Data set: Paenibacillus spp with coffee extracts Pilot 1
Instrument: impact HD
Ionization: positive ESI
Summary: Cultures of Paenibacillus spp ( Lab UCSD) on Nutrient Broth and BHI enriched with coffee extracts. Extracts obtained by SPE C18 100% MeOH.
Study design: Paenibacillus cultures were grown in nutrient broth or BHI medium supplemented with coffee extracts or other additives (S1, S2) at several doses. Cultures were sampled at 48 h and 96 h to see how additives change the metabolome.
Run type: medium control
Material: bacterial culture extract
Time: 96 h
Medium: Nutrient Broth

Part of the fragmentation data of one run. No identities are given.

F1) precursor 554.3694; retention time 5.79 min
#Product m/z, height
228.963, 1
554.369, 100

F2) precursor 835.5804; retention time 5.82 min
#Product m/z, height
835.580, 100

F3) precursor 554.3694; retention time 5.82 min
#Product m/z, height
553.349, 1
553.846, 1
554.369, 100

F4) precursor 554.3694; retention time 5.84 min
#Product m/z, height
228.963, 1
554.369, 100

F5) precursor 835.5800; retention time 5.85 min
#Product m/z, height
833.559, 1
835.580, 100

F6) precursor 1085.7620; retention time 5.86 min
#Product m/z, height
1083.741, 2
1085.761, 100

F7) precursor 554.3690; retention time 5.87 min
#Product m/z, height
228.964, 1
554.369, 100

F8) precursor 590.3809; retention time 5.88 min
#Product m/z, height
131.037, 2
519.260, 2
546.362, 2
553.359, 3
554.369, 45
554.870, 28
555.370, 6
555.873, 3
588.381, 4
590.380, 100

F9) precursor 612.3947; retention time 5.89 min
#Product m/z, height
186.971, 2
214.946, 2
228.963, 9
554.370, 1
554.866, 1
583.391, 7
583.890, 5
592.379, 1
610.398, 2
612.395, 100

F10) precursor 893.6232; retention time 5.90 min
#Product m/z, height
893.622, 100

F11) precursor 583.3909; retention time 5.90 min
#Product m/z, height
268.981, 1
519.254, 1
554.370, 2
554.867, 1
583.391, 100

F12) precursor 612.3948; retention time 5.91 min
#Product m/z, height
186.971, 3
214.946, 8
228.962, 15
282.263, 2
554.368, 3
575.366, 4
583.391, 30
583.893, 22
584.390, 5
612.396, 100

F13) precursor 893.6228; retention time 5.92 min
#Product m/z, height
893.622, 100

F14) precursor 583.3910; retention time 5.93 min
#Product m/z, height
582.368, 3
582.871, 1
583.391, 100

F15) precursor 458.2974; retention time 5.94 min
#Product m/z, height
64.934, 1
172.952, 1
437.275, 2
437.778, 1
458.297, 100

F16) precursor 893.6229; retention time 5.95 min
#Product m/z, height
893.623, 100

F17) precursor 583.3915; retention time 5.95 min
#Product m/z, height
582.369, 1
582.871, 1
583.391, 100

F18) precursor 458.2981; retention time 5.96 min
#Product m/z, height
228.963, 1
437.270, 1
437.771, 1
458.297, 100

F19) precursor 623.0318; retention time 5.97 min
#Product m/z, height
393.963, 23
475.990, 27
477.986, 41
540.003, 100
558.015, 33
583.391, 80
583.892, 60
619.403, 25
619.903, 44
623.032, 85

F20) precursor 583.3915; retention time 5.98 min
#Product m/z, height
582.377, 1
582.876, 1
583.391, 100

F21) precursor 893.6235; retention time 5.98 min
#Product m/z, height
893.623, 100

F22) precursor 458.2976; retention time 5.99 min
#Product m/z, height
80.908, 1
104.954, 2
172.952, 1
197.107, 1
228.963, 1
263.119, 1
437.274, 1
458.298, 100

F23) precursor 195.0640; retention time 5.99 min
#Product m/z, height
83.020, 9
109.005, 3
110.036, 26
123.011, 13
138.035, 100
139.038, 3
154.046, 2
195.064, 24

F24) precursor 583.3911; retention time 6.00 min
#Product m/z, height
582.036, 1
582.382, 3
582.884, 1
583.391, 100

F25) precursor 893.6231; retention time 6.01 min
#Product m/z, height
891.604, 2
893.622, 100

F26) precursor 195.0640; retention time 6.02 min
#Product m/z, height
83.020, 4
109.005, 5
110.036, 26
123.010, 15
124.078, 3
138.036, 100
139.040, 3
154.042, 3
195.063, 28

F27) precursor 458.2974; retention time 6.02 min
#Product m/z, height
104.956, 5
128.924, 3
172.952, 4
184.864, 6
228.960, 5
263.127, 3
360.176, 4
458.299, 100

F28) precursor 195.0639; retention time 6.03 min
#Product m/z, height
70.023, 2
83.021, 10
98.023, 4
109.008, 3
110.036, 34
123.010, 22
138.035, 100
139.039, 5
154.047, 3
195.064, 24

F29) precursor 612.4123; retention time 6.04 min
#Product m/z, height
117.058, 1
214.945, 1
228.964, 3
230.936, 1
575.373, 1
582.383, 1
583.389, 4
583.892, 3
584.402, 1
612.413, 100

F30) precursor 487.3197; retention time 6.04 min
#Product m/z, height
104.957, 2
172.953, 1
184.865, 1
186.970, 2
214.950, 1
254.961, 1
268.982, 1
466.296, 1
466.798, 1
487.318, 100

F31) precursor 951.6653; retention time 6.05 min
#Product m/z, height
951.665, 100

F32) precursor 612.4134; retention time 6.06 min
#Product m/z, height
228.964, 2
583.392, 1
583.894, 1
612.413, 100

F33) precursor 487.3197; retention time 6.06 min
#Product m/z, height
104.956, 1
176.039, 1
186.971, 2
466.296, 1
466.806, 1
487.319, 100

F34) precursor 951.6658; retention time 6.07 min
#Product m/z, height
951.665, 100

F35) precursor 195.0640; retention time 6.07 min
#Product m/z, height
70.021, 3
83.020, 6
98.022, 3
109.005, 4
110.036, 24
111.020, 3
123.010, 11
138.035, 100
139.039, 3
195.064, 25

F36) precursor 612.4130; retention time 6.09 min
#Product m/z, height
228.962, 1
612.412, 100

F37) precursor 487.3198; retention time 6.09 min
#Product m/z, height
104.956, 1
186.971, 1
466.295, 2
487.319, 100

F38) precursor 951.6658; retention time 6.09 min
#Product m/z, height
951.665, 100

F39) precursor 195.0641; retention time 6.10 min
#Product m/z, height
69.001, 2
83.021, 9
98.023, 3
109.004, 6
110.036, 28
123.009, 17
138.035, 100
139.037, 2
154.045, 5
195.064, 36

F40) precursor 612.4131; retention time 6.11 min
#Product m/z, height
228.962, 1
612.413, 100

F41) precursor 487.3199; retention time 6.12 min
#Product m/z, height
104.956, 1
186.970, 1
466.296, 1
466.794, 1
487.320, 100

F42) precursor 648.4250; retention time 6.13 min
#Product m/z, height
604.395, 5
604.898, 5
612.413, 100
612.913, 59
613.415, 18
613.919, 7
645.408, 2
646.419, 5
646.713, 2
648.423, 88

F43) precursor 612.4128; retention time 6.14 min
#Product m/z, height
228.964, 1
610.724, 1
612.413, 100

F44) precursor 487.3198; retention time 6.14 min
#Product m/z, height
104.957, 1
186.972, 2
254.965, 1
268.982, 1
466.296, 1
466.799, 1
487.319, 100

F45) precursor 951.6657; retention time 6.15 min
#Product m/z, height
949.651, 1
951.666, 100

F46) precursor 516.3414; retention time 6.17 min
#Product m/z, height
104.957, 4
123.083, 2
186.970, 5
228.962, 1
268.981, 3
301.192, 1
444.374, 2
495.318, 2
495.817, 1
516.341, 100

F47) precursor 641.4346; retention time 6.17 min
#Product m/z, height
117.058, 1
228.962, 1
301.196, 1
604.400, 1
611.050, 1
611.402, 1
612.413, 8
612.917, 4
613.413, 1
641.434, 100

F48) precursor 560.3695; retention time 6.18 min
#Product m/z, height
184.863, 3
228.960, 3
301.197, 10
516.341, 45
516.843, 26
517.346, 7
556.841, 4
557.355, 7
557.698, 7
560.369, 100

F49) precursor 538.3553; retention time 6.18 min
#Product m/z, height
184.864, 1
223.043, 2
228.963, 3
282.265, 2
284.995, 3
355.061, 3
364.166, 1
497.282, 3
517.330, 2
538.355, 100

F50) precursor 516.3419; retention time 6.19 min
#Product m/z, height
104.957, 1
123.084, 1
186.971, 2
214.947, 1
228.964, 1
268.981, 1
301.195, 1
495.316, 2
495.821, 1
516.341, 100

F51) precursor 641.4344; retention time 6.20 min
#Product m/z, height
117.057, 1
612.411, 1
612.914, 1
641.434, 100

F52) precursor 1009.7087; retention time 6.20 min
#Product m/z, height
1009.708, 100
1010.118, 1

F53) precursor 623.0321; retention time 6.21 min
#Product m/z, height
331.941, 13
393.963, 26
413.971, 16
415.966, 14
455.982, 22
475.990, 24
477.984, 41
540.004, 100
558.015, 36
623.031, 71

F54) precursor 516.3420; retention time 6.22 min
#Product m/z, height
186.969, 1
495.318, 2
495.819, 1
516.341, 100

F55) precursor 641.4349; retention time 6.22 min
#Product m/z, height
117.056, 1
228.962, 1
641.434, 100

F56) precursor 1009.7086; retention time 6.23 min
#Product m/z, height
157.094, 1
1009.708, 100

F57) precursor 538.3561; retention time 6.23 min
#Product m/z, height
186.967, 1
228.964, 6
282.264, 1
295.130, 1
299.296, 1
497.274, 5
516.347, 1
517.843, 1
527.336, 4
538.356, 100

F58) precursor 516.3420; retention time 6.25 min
#Product m/z, height
186.970, 1
495.318, 1
495.822, 1
516.341, 100

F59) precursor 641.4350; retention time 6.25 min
#Product m/z, height
640.424, 2
640.928, 1
641.434, 100

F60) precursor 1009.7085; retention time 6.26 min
#Product m/z, height
1009.707, 100
